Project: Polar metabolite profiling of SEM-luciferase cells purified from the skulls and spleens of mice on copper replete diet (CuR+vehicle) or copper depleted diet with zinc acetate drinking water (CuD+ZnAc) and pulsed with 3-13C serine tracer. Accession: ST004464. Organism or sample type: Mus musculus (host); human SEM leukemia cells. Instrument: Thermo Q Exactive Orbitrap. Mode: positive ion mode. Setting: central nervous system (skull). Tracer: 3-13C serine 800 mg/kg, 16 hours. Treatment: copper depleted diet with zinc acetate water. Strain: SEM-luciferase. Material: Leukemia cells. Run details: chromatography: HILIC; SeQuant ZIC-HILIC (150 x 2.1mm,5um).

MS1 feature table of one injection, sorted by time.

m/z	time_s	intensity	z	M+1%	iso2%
229.150	215	1.2e6	-	-	-
202.106	215	1.2e6	-	-	-
242.153	215	4.4e5	-	-	-
728.524	215	1.9e5	-	-	-
468.360	215	1.8e5	-	-	-
112.075	215	1.8e5	-	-	-
832.874	215	1.8e5	-	-	-
355.323	215	1.7e5	-	-	-
186.148	215	1.6e5	-	-	-
381.152	215	1.5e5	-	-	-
150.112	216	1.0e6	-	-	-
330.104	216	1.8e5	-	-	-
282.269	217	1.9e5	-	-	-
489.331	217	1.6e5	-	-	-
593.996	218	4.3e5	1	40	-
401.323	218	1.7e5	-	-	-
502.213	218	1.5e5	-	-	-
244.148	218	1.4e5	-	-	-
159.156	218	1.4e5	-	-	-
143.081	220	7.4e5	-	-	-
477.280	220	2.3e5	-	-	-
692.372	220	2.0e5	-	-	-
238.095	220	1.7e5	-	-	-
556.407	220	1.1e5	-	-	-
166.077	221	5.4e5	-	-	-
208.168	221	2.3e5	-	-	-
472.245	221	1.9e5	-	-	-
182.164	221	1.7e5	-	-	-
371.208	221	1.5e5	-	-	-
860.585	221	1.5e5	-	-	-
132.065	221	1.3e5	-	-	-
168.092	222	4.4e5	-	-	-
255.200	222	2.9e5	-	-	-
112.039	222	2.2e5	-	-	-
220.103	222	2.0e5	-	-	-
166.097	222	2.0e5	-	-	-
75.055	222	2.0e5	-	-	-
227.099	222	1.4e5	-	-	-
87.733	222	1.3e5	-	-	-
621.406	223	2.2e5	-	-	-
97.076	223	1.7e5	-	-	-
192.068	223	1.3e5	-	-	-
280.153	224	3.0e5	-	-	-
226.079	224	2.3e5	-	-	-
165.017	224	1.4e5	-	-	-
139.050	224	1.4e5	-	-	-
794.538	224	1.4e5	-	-	-
158.117	225	3.0e5	-	-	-
417.974	225	2.6e5	-	-	-
166.029	225	2.3e5	-	-	-
166.144	225	2.0e5	-	-	-
324.275	225	1.9e5	-	-	-
327.187	225	1.8e5	-	-	-
420.296	225	1.7e5	-	-	-
230.170	225	1.6e5	-	-	-
459.041	225	1.5e5	-	-	-
428.223	225	1.4e5	-	-	-
120.046	225	1.2e5	-	-	-
797.557	225	1.2e5	-	-	-
144.080	227	9.6e5	-	-	-
166.072	227	2.7e5	-	-	-
267.188	227	2.2e5	-	-	-
152.107	227	2.1e5	-	-	-
159.157	227	1.8e5	-	-	-
115.063	227	1.7e5	-	-	-
151.096	227	1.3e5	-	-	-
157.133	227	1.2e5	-	-	-
149.059	228	1.1e6	1	13	-
166.078	228	8.7e5	-	-	-
166.091	228	6.1e5	-	-	-
121.077	228	3.6e5	-	-	-
121.064	228	2.3e5	-	-	-
196.096	228	1.5e5	-	-	-
413.759	228	1.3e5	-	-	-
190.085	229	8.9e5	-	-	-
128.101	229	8.0e5	-	-	-
454.108	229	6.1e5	-	-	-
115.069	229	5.3e5	-	-	-
298.085	229	2.2e5	-	-	-
419.090	229	1.7e5	-	-	-
87.175	229	1.4e5	-	-	-
175.115	229	1.2e5	-	-	-
562.024	230	6.1e5	1	21	-
111.081	230	5.2e5	-	-	-
109.101	230	2.3e5	-	-	-
103.500	230	1.8e5	-	-	-
702.504	230	1.8e5	-	-	-
904.563	230	1.4e5	-	-	-
311.025	230	1.4e5	-	-	-
271.037	230	1.3e5	-	-	-
200.091	230	1.2e5	-	-	-
126.100	231	1.0e6	-	-	-
262.157	231	9.8e5	-	-	-
120.085	231	5.6e5	-	-	-
104.057	231	2.6e5	-	-	-
227.136	231	2.1e5	-	-	-
337.315	231	1.9e5	-	-	-
148.075	231	1.8e5	-	-	-
299.150	231	1.7e5	-	-	-
145.083	231	1.7e5	-	-	-
105.069	231	1.5e5	-	-	-
199.116	231	1.4e5	-	-	-
356.263	231	1.3e5	-	-	-
254.205	231	1.3e5	-	-	-
162.091	231	1.2e5	-	-	-
166.093	232	8.3e5	-	-	-
166.079	232	7.7e5	-	-	-
167.083	232	6.2e5	-	-	-
131.049	232	5.9e5	-	-	-
369.332	232	5.2e5	-	-	-
291.050	232	3.9e5	-	-	-
91.054	232	2.8e5	-	-	-
166.142	232	2.7e5	-	-	-
186.075	232	2.1e5	-	-	-
132.101	233	1.3e6	-	-	-
207.111	233	4.8e5	-	-	-
334.099	233	4.0e5	-	-	-
340.332	233	2.5e5	-	-	-
256.169	233	1.7e5	-	-	-
132.065	233	1.7e5	-	-	-
140.079	233	1.6e5	-	-	-
150.127	233	1.6e5	-	-	-
525.341	233	1.5e5	-	-	-
285.196	233	1.4e5	-	-	-
269.099	233	1.2e5	-	-	-
315.040	233	1.1e5	-	-	-
166.079	235	7.4e5	-	-	-
168.089	235	4.1e5	-	-	-
174.127	235	1.5e5	-	-	-
832.874	235	1.5e5	-	-	-
648.224	235	1.2e5	-	-	-
413.960	236	9.0e5	-	-	-
74.060	236	4.7e5	-	-	-
120.076	236	4.6e5	-	-	-
166.027	236	2.5e5	-	-	-
119.072	236	1.6e5	-	-	-
736.542	236	1.4e5	-	-	-
301.127	236	1.4e5	-	-	-
368.406	236	1.4e5	-	-	-
295.142	236	1.3e5	-	-	-
299.246	236	1.2e5	-	-	-
156.101	236	1.2e5	-	-	-
333.286	236	1.1e5	-	-	-
107.049	237	3.6e5	-	-	-
269.203	237	2.5e5	-	-	-
166.097	237	2.0e5	-	-	-
800.583	237	1.4e5	-	-	-
354.988	237	1.4e5	-	-	-
350.141	237	1.3e5	-	-	-
362.141	238	1.6e5	-	-	-
254.118	239	1.8e5	-	-	-
230.243	239	1.8e5	-	-	-
708.480	239	1.5e5	-	-	-
242.207	239	1.4e5	-	-	-
139.118	240	1.3e6	-	-	-
413.954	240	1.0e6	-	-	-
358.351	240	1.4e5	-	-	-
820.589	240	1.4e5	-	-	-
395.973	240	1.4e5	-	-	-
380.318	240	1.2e5	-	-	-
164.073	240	1.2e5	-	-	-
326.994	240	1.1e5	-	-	-
125.070	241	5.2e5	-	-	-
297.231	241	1.8e5	-	-	-
658.475	243	1.6e5	-	-	-
796.511	243	1.5e5	-	-	-
284.285	244	1.8e5	-	-	-
179.063	244	1.5e5	-	-	-
413.946	245	3.9e5	-	-	-
194.117	245	1.6e5	-	-	-
290.259	245	1.4e5	-	-	-
869.916	245	1.3e5	-	-	-
142.122	245	1.2e5	-	-	-
148.096	246	3.5e5	-	-	-
85.028	246	2.9e5	-	-	-
90.108	246	2.6e5	-	-	-
414.007	247	5.7e5	-	-	-
165.017	247	1.6e5	-	-	-
773.556	247	1.5e5	-	-	-
366.353	247	1.2e5	-	-	-
163.075	247	1.1e5	-	-	-
132.096	248	3.1e5	-	-	-
396.957	249	2.5e5	-	-	-
87.734	249	1.3e5	-	-	-
201.086	249	1.3e5	-	-	-
150.057	251	2.3e5	-	-	-
414.028	251	2.3e5	-	-	-
200.127	251	1.3e5	-	-	-
158.080	251	1.2e5	-	-	-
792.560	251	1.2e5	-	-	-
117.102	252	1.9e5	-	-	-
244.148	252	1.5e5	-	-	-
219.053	253	1.4e5	-	-	-
115.086	253	1.4e5	-	-	-
216.193	253	1.2e5	-	-	-
792.523	255	1.7e5	-	-	-
142.062	255	1.5e5	-	-	-
355.324	255	1.5e5	-	-	-
72.080	255	1.4e5	-	-	-
414.012	256	8.7e5	-	-	-
